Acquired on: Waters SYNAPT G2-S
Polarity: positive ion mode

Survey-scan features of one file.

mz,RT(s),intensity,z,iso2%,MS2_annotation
322.199,370,7.0e3,-,-,
187.148,370,6.9e3,-,-,
310.141,370,4.3e3,-,-,
527.245,370,3.1e3,-,-,
133.102,370,2.7e3,-,-,
131.086,370,2.6e3,-,-,
525.268,374,1.4e4,-,-,
355.263,374,1.4e4,-,-,
457.203,374,1.3e4,1,-,
297.167,374,1.1e4,-,-,
365.120,374,8.4e3,-,-,
607.306,374,7.0e3,-,-,
373.273,374,6.6e3,-,-,
351.142,374,5.0e3,-,-,
283.206,374,4.0e3,-,-,
470.264,374,2.9e3,-,-,
159.117,374,2.8e3,-,-,
409.146,374,2.5e3,-,-,
347.222,378,6.1e4,-,-,
288.159,378,3.1e4,-,-,
271.205,378,1.6e4,-,-,
505.239,378,1.6e4,-,-,
253.195,378,8.7e3,-,-,
269.190,378,3.4e3,-,-,
343.135,378,3.3e3,-,-,
167.085,378,2.8e3,-,-,
287.200,378,2.7e3,-,-,
372.274,378,2.6e3,-,-,
354.100,382,8.3e4,-,-,
493.167,382,4.6e4,-,-,
274.144,382,4.3e4,-,-,
305.186,382,3.6e4,1,5,
367.136,382,3.5e4,-,-,
296.125,382,1.9e4,-,-,
549.265,382,1.9e4,1,-,
201.055,382,1.9e4,-,-,
289.218,382,1.2e4,-,-,
297.221,382,1.2e4,-,-,
358.258,382,9.7e3,-,-,
123.117,382,8.2e3,-,-,
455.177,382,8.0e3,-,-,
333.244,382,6.3e3,-,-,
735.357,382,4.7e3,-,-,
433.194,382,4.6e3,-,-,
151.112,382,4.2e3,-,-,
293.136,382,3.9e3,-,-,
317.136,382,3.9e3,-,-,
235.132,382,3.9e3,-,-,
321.168,382,3.6e3,-,-,
389.119,382,3.3e3,-,-,
349.198,382,3.0e3,-,-,
293.187,382,2.8e3,-,-,
295.151,382,2.7e3,-,-,
401.213,382,2.5e3,-,-,
478.206,386,7.6e4,-,-,
336.217,386,4.6e4,1,-,
476.190,386,1.8e4,-,-,
453.172,386,1.2e4,-,-,
199.022,386,9.3e3,-,-,
181.086,386,7.7e3,-,-,
353.156,386,6.6e3,-,-,
267.123,386,6.1e3,-,-,
237.148,386,5.6e3,-,-,
413.177,386,4.9e3,1,-,
147.081,386,4.2e3,-,-,
191.106,386,3.8e3,-,-,
354.227,386,3.8e3,-,-,
135.080,386,3.5e3,-,-,
249.110,386,3.1e3,-,-,
119.086,386,2.9e3,-,-,
145.102,386,2.6e3,-,-,
356.243,391,4.2e4,1,-,
435.197,391,1.6e4,1,-,
398.063,391,9.8e3,-,-,
412.284,391,9.3e3,-,-,
344.243,391,7.7e3,-,-,
201.164,391,7.5e3,-,-,
317.210,391,6.8e3,-,-,
299.236,391,6.2e3,-,-,
265.141,391,4.7e3,-,-,
533.233,391,4.5e3,-,-,
400.268,391,4.4e3,-,-,
237.185,391,3.8e3,-,-,
337.252,391,3.5e3,-,-,
219.174,391,3.4e3,-,-,
437.177,391,2.7e3,1,-,
302.175,395,4.9e4,-,-,
153.127,395,1.1e4,-,-,
135.117,395,7.1e3,-,-,
173.078,395,6.4e3,-,-,
149.096,395,5.5e3,-,-,
461.178,395,4.5e3,-,-,
371.257,395,2.9e3,-,-,
272.128,395,2.5e3,-,-,
360.274,399,9.6e3,-,-,
204.087,399,3.1e3,-,-,
314.233,403,6.8e5,1,2,C17H32NO4+
255.159,403,2.3e4,-,-,
277.141,403,6.2e3,-,-,
299.198,403,5.4e3,1,-,
595.346,403,5.2e3,-,-,
481.202,403,3.2e3,-,-,
207.175,403,2.8e3,-,-,
358.258,407,1.3e5,1,-,
199.021,407,8.3e4,-,-,
338.232,407,4.6e4,-,-,
451.193,407,1.1e4,1,-,
217.032,407,1.1e4,-,-,
391.135,407,8.8e3,-,-,
589.296,407,6.5e3,-,-,
373.273,407,6.3e3,-,-,
179.142,407,3.8e3,-,-,
235.169,407,3.5e3,-,-,
275.163,407,3.2e3,-,-,
363.178,407,2.9e3,-,-,
393.224,407,2.8e3,-,-,
189.164,407,2.5e3,-,-,
441.208,411,1.8e4,1,-,
377.154,411,1.3e4,-,-,
257.226,411,1.1e4,-,-,
369.151,411,7.1e3,-,-,
439.193,411,6.7e3,-,-,
591.311,411,5.7e3,-,-,
291.121,411,5.6e3,-,-,
386.289,411,4.3e3,-,-,
384.272,411,3.6e3,-,-,
323.183,411,2.8e3,-,-,
349.199,411,2.6e3,-,-,
265.179,411,2.5e3,-,-,
316.248,415,2.2e4,-,-,
209.117,415,1.7e4,-,-,
261.110,415,1.1e4,1,-,
318.209,415,4.5e3,-,-,
455.224,415,3.9e3,-,-,
255.211,420,7.6e4,-,-,
328.248,420,5.2e4,-,-,
467.151,420,3.9e4,-,-,
437.214,420,2.8e4,1,-,
273.222,420,1.8e4,-,-,
251.128,420,7.7e3,1,-,
479.225,420,7.5e3,-,-,
215.180,420,5.6e3,-,-,
203.179,420,5.0e3,-,-,
199.148,420,4.9e3,-,-,
340.248,420,4.9e3,-,-,
341.249,420,4.2e3,-,-,
173.133,420,3.0e3,-,-,
511.249,423,2.9e3,-,-,
414.300,428,6.1e4,1,-,
339.268,428,3.0e3,-,-,
448.305,432,4.4e5,-,-,C26H42NO5+
355.263,432,2.7e4,-,-,
373.273,432,9.9e3,-,-,
235.127,432,6.0e3,-,-,
443.224,432,4.3e3,-,-,
301.075,432,3.8e3,-,-,
279.092,432,2.6e3,-,-,
342.264,435,2.0e4,1,-,
357.279,435,1.3e4,1,-,
591.313,440,1.1e4,1,-,
271.188,440,7.7e3,-,-,
288.290,443,5.2e4,-,-,
416.315,443,3.1e4,-,-,
419.203,443,4.3e3,-,-,
203.179,443,3.5e3,-,-,
477.171,448,7.2e3,-,-,
405.225,448,2.7e3,-,-,
449.250,452,5.1e3,1,5,
493.276,452,4.6e3,1,-,
537.301,452,2.6e3,-,-,
251.128,456,1.1e4,-,-,
139.988,463,3.0e3,1,-,
350.254,463,2.7e3,-,-,
316.321,468,1.3e4,-,-,
285.203,476,1.3e4,-,-,
253.141,479,3.2e3,-,-,
337.105,484,3.2e3,1,-,
307.187,484,2.5e3,-,-,
359.240,488,3.8e4,1,-,
332.331,488,9.7e3,-,-,
241.177,491,7.5e3,-,-,
457.276,512,2.5e3,-,-,
365.135,515,6.1e4,1,-,
335.219,515,2.6e3,-,-,
335.125,519,3.8e4,1,-,
313.235,519,1.5e4,-,-,
351.099,519,1.2e4,-,-,
269.208,519,1.1e4,-,-,
654.380,519,5.6e3,-,-,
595.346,519,4.7e3,-,-,
522.303,524,1.6e4,-,-,
749.445,524,1.2e4,-,-,
551.318,524,1.1e4,-,-,
727.432,524,5.8e3,-,-,
301.141,527,4.1e4,-,-,
705.420,527,8.9e3,-,-,
669.383,527,3.2e3,-,-,
617.368,527,2.7e3,-,-,
283.224,540,9.9e3,-,-,
327.251,540,7.7e3,-,-,
